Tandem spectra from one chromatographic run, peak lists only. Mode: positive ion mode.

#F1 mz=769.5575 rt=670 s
strong (>30%): 769.5601
medium (5-30%): 767.4597
weak (<5%): 170.9838 195.0045 226.9534 489.2333

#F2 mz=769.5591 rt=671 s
strong (>30%): 767.4576 769.5617
medium (5-30%): 226.9570 325.2115
weak (<5%): 195.0023 323.2001 489.2415 637.4844

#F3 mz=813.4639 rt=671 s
strong (>30%): 745.4752 746.4780
medium (5-30%): 747.4817
weak (<5%): 467.2621

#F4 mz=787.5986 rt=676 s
strong (>30%): 187.0376 787.5972
medium (5-30%): 188.0413 623.5496 624.5524
weak (<5%): 785.5438

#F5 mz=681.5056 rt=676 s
strong (>30%): 681.5095
medium (5-30%): 216.9191 295.8972 678.4759 679.4092
weak (<5%): 629.3806

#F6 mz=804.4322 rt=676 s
strong (>30%): 745.4781 746.4803
medium (5-30%): 465.2342 747.4876 802.8734
weak (<5%): 216.9184 295.8911 317.8774 467.2514 489.2424 802.5395

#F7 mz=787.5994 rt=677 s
strong (>30%): 187.0363 787.6041
medium (5-30%): 184.0763 188.0401 623.5483 624.5670 785.5493 786.0510
weak (<5%): 226.9534

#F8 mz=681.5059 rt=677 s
strong (>30%): 681.5075
medium (5-30%): 216.9209 611.4658 679.4654
weak (<5%): 295.8967

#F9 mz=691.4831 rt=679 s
strong (>30%): 148.9980 691.4824
medium (5-30%): 167.0085 317.8787 689.4686
weak (<5%): 149.9973 284.1101 295.8942 565.4739 583.4941 584.4777

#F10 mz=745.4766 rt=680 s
strong (>30%): 745.4748
medium (5-30%): 148.9966 170.9799 301.2115 325.2106 465.2338 467.2536 489.2367
weak (<5%): 124.9373 211.0098 302.2200 326.2169 443.2568 444.2580 466.2368 468.2542 490.2363 598.4844 619.4758 621.4799 742.4698 743.4562

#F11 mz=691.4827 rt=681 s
strong (>30%): 148.9976 691.4810
medium (5-30%): 284.1134 583.4839
weak (<5%): 226.9527 317.8778 584.4903

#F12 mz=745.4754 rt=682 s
strong (>30%): 745.4749
medium (5-30%): 170.9799 301.2125 325.2122 465.2337 467.2546 489.2370
weak (<5%): 124.9400 148.9966 211.0111 216.9213 326.2164 437.1973 443.2532 468.2533 490.2376 491.2416 599.5001 619.4684 620.4684 742.4600 743.4635

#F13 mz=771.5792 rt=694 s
strong (>30%): 769.4800 771.5786
medium (5-30%): 195.0010 226.9526 325.2141 467.2482 489.2323 639.4888 706.6310

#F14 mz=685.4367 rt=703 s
strong (>30%): 685.4365
weak (<5%): 683.5255

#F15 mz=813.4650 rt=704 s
strong (>30%): 685.4359 745.4768 746.4800
medium (5-30%): 150.1016 467.2564 686.4352 743.4632 747.4888
weak (<5%): 149.0815 325.2084 744.4655

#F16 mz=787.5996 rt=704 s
strong (>30%): 124.0875 187.0376 787.5997
medium (5-30%): 125.0840 188.0388 623.5646 663.4396 717.4581 785.5922
weak (<5%): 123.0913 126.1030 624.5436

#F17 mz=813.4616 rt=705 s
strong (>30%): 745.4756 746.4797
medium (5-30%): 685.4406 686.4417 747.4841
weak (<5%): 151.0978 216.9227 467.2575

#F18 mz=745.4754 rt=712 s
strong (>30%): 745.4754
medium (5-30%): 148.9974 170.9793 301.2121 325.2127 465.2380 467.2541 489.2357 599.5021 621.4850 622.4872 743.4635
weak (<5%): 211.0125 263.2353 326.2158 409.2126 439.2253 443.2528 466.2377 468.2544 490.2361 600.5063 601.5137 623.5018 639.4926 742.4317

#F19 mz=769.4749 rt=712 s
strong (>30%): 769.4744
medium (5-30%): 325.2122 467.2538 489.2342 767.4628
weak (<5%): 170.9797 226.9496 468.2549 490.2370

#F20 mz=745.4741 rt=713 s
strong (>30%): 745.4758
medium (5-30%): 148.9977 170.9796 301.2121 325.2120 443.2536 467.2542 489.2358 599.5046 621.4866 622.4874 743.4611
weak (<5%): 124.9376 167.0051 175.1467 216.9213 302.2151 326.2202 369.8961 433.2149 444.2554 465.2311 466.2378 468.2566 485.2681 490.2383 600.5095 601.5195 621.4178 623.5000 639.5010 743.0023

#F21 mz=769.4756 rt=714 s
strong (>30%): 769.4760
medium (5-30%): 226.9550 325.2112 467.2551 489.2337 767.4723
weak (<5%): 158.9634 170.9807 317.8736 468.2539 490.2363

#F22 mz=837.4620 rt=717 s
strong (>30%): 769.4746 770.4768
medium (5-30%): 325.2132 467.2562 489.2311 771.4930 772.4996

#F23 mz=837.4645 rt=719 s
strong (>30%): 769.4763 770.4812
medium (5-30%): 489.2381 767.4547 771.4829 834.6372
weak (<5%): 170.9815 467.2467 559.5221 772.4940

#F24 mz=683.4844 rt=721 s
strong (>30%): 615.4963 616.5008
medium (5-30%): 90.9769 617.5071

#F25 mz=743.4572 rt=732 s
strong (>30%): 148.9989 467.2541 599.5015 621.4844 743.4615
medium (5-30%): 170.9810 301.2114 302.2164 325.2127 443.2551 465.2393 468.2601 483.2427 485.2650 489.2380 490.2378 600.5075 622.4882 639.4887 725.1514
weak (<5%): 97.1019 466.2371

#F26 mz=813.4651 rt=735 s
strong (>30%): 745.4757 746.4789
medium (5-30%): 489.2375 743.4616 744.4579 747.4830
weak (<5%): 301.2098

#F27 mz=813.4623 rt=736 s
strong (>30%): 745.4759 746.4797
medium (5-30%): 489.2361 743.4666 744.4572 747.4816
weak (<5%): 467.2539

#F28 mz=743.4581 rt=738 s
strong (>30%): 148.9969 467.2533 489.2334 599.5085 621.4865
medium (5-30%): 170.9815 263.2389 301.2114 302.2142 325.2106 443.2573 465.2338 466.2345 468.2557 490.2337 600.5088 622.4848 725.1486 743.4636
weak (<5%): 121.1013

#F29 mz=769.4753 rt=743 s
strong (>30%): 769.4746
medium (5-30%): 170.9781 325.2109 467.2533 489.2379
weak (<5%): 226.9531 295.8966 326.2169 433.2085 468.2552 490.2361 491.2502 767.4576

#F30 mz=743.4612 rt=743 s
strong (>30%): 148.9979 467.2524 489.2339 599.5042 621.4874 743.4610
medium (5-30%): 167.0085 170.9784 301.2111 325.2118 443.2566 465.2299 466.2366 468.2568 490.2390 600.5192 622.4922 741.4981
weak (<5%): 263.9584 326.2101

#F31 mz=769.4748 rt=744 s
strong (>30%): 769.4752
medium (5-30%): 170.9802 325.2115 467.2559 489.2358
weak (<5%): 158.9656 226.9509 317.8799 326.2136 433.2158 468.2577 469.2630 490.2394 507.2466 767.4605

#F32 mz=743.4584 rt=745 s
strong (>30%): 148.9970 301.2125 467.2549 489.2376 599.5031 621.4848 743.4610
medium (5-30%): 163.1488 167.0077 170.9809 211.0126 295.8949 302.2070 325.2112 409.2028 433.2148 443.2531 465.2389 466.2369 468.2587 487.2127 490.2348 600.5032 622.4901 741.4907

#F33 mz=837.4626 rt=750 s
strong (>30%): 769.4772 770.4777
medium (5-30%): 226.9511 325.2119 489.2425 771.4818 772.4874

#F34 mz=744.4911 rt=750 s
strong (>30%): 148.9984 467.2528 599.5014 621.4873
medium (5-30%): 170.9796 301.2117 325.2130 443.2539 465.2358 468.2538 485.2586 489.2333 490.2380 600.5035 622.4913 623.4863 744.4856
weak (<5%): 95.0863 147.1153 639.4969

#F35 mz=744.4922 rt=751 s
strong (>30%): 148.9981 467.2555 599.5058 621.4841 622.4909 744.4884
medium (5-30%): 167.0067 170.9810 263.2412 301.2124 302.2148 325.2117 443.2537 465.2373 468.2512 489.2371 490.2411 600.5114 639.4861 742.4842
weak (<5%): 423.2639 466.2383 485.2752 601.5092 623.4973

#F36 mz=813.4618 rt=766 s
strong (>30%): 743.4615 745.4745 746.4767
medium (5-30%): 467.2459 489.2372 744.4598 747.4828

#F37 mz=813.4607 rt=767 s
strong (>30%): 743.4578 745.4753 746.4775
medium (5-30%): 744.4568 747.4828
weak (<5%): 489.2316

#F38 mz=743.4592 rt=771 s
strong (>30%): 148.9982 301.2095 467.2518 489.2347 599.5016 621.4879 743.4596
medium (5-30%): 147.1157 167.0075 170.9802 211.0131 263.2360 302.2122 325.2130 443.2553 444.2490 465.2393 466.2392 468.2488 487.2159 490.2370 600.5070 622.4823 741.4887

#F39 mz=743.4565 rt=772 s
strong (>30%): 148.9973 325.2147 465.2372 467.2539 489.2385 599.5007 621.4849 743.4586
medium (5-30%): 121.1021 123.1163 124.9383 135.1161 167.0077 170.9783 226.9509 263.2414 301.2111 302.2169 433.2070 443.2559 468.2585 487.2178 490.2397 600.5110 622.4875 740.4449

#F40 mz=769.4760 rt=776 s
strong (>30%): 769.4775
medium (5-30%): 325.2104 467.2524 489.2357 490.2401
weak (<5%): 158.9623 170.9800 226.9523 317.8761 326.2131 433.2032 468.2635 767.4630

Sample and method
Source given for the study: food metagenome
Instrument: maXis
Study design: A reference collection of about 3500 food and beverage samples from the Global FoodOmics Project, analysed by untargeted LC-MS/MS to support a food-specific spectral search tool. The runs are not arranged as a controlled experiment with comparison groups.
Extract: ethanol
Material: food and beverage
Method: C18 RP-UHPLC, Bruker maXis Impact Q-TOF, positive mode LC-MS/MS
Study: Global Foodomics dataset 3500
